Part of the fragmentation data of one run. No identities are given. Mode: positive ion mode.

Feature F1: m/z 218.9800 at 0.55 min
strong (>30%): 218.9839
medium (5-30%): 190.9888 200.9730
weak (<5%): 84.9598 134.9989 153.0094 159.0651 162.9939 172.9785 182.9606 194.9715 195.9732 213.9846

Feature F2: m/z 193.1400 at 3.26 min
strong (>30%): 117.0909
medium (5-30%): 75.8932 95.8740 99.0798 169.9729 170.0848

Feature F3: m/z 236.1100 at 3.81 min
strong (>30%): 86.0965 159.0653
medium (5-30%): 87.0998
weak (<5%): 117.0547

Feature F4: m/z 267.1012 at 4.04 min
strong (>30%): 244.0856
medium (5-30%): 226.0750 262.0960
weak (<5%): 198.0799 267.0976

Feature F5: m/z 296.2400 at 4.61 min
strong (>30%): 117.0910 251.1852
medium (5-30%): 175.1332 233.1725
weak (<5%): 89.0597 99.0804 115.0756 131.0703 133.0867 209.0967

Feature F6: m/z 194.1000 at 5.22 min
strong (>30%): 135.0440 194.0966
weak (<5%): 103.0395 107.0492 141.9704 163.1123 170.9727

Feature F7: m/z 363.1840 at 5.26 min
strong (>30%): 113.0597 135.0474 363.1834
medium (5-30%): 161.0630
weak (<5%): 75.0264

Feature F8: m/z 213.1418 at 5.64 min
strong (>30%): 145.0428 213.1419
medium (5-30%): 129.0479 131.0272 179.0999 195.1312 197.1105
weak (<5%): 88.0759 95.0158 113.0165 147.0221 195.0950

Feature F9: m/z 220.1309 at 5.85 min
strong (>30%): 220.1310
weak (<5%): 151.1219

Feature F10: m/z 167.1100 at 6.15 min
strong (>30%): 84.9598
medium (5-30%): 102.9702 107.0855 120.9808 143.9967 167.1066
weak (<5%): 79.0544 81.0699 85.0284 109.0648 117.0698 125.9862 135.0804 138.9915

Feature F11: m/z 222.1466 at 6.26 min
strong (>30%): 222.1470
medium (5-30%): 177.1274
weak (<5%): 119.0492 129.8938 134.9962 163.0394 163.0756 178.1225 204.1743 207.1046

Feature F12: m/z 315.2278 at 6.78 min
strong (>30%): 99.0553 101.0709 119.0816 280.1909 297.2173 298.2007
medium (5-30%): 81.0700 95.0856 145.0609 149.0600 214.1797 232.9285 265.0852 279.2076

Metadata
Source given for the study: environmental samples
Acquired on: Q Exactive
Study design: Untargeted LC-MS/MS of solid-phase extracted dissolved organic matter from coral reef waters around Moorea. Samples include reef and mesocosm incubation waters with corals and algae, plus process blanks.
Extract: solid-phase extraction (PPL)
Material: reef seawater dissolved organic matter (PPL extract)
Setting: coral reef, Moorea
Study: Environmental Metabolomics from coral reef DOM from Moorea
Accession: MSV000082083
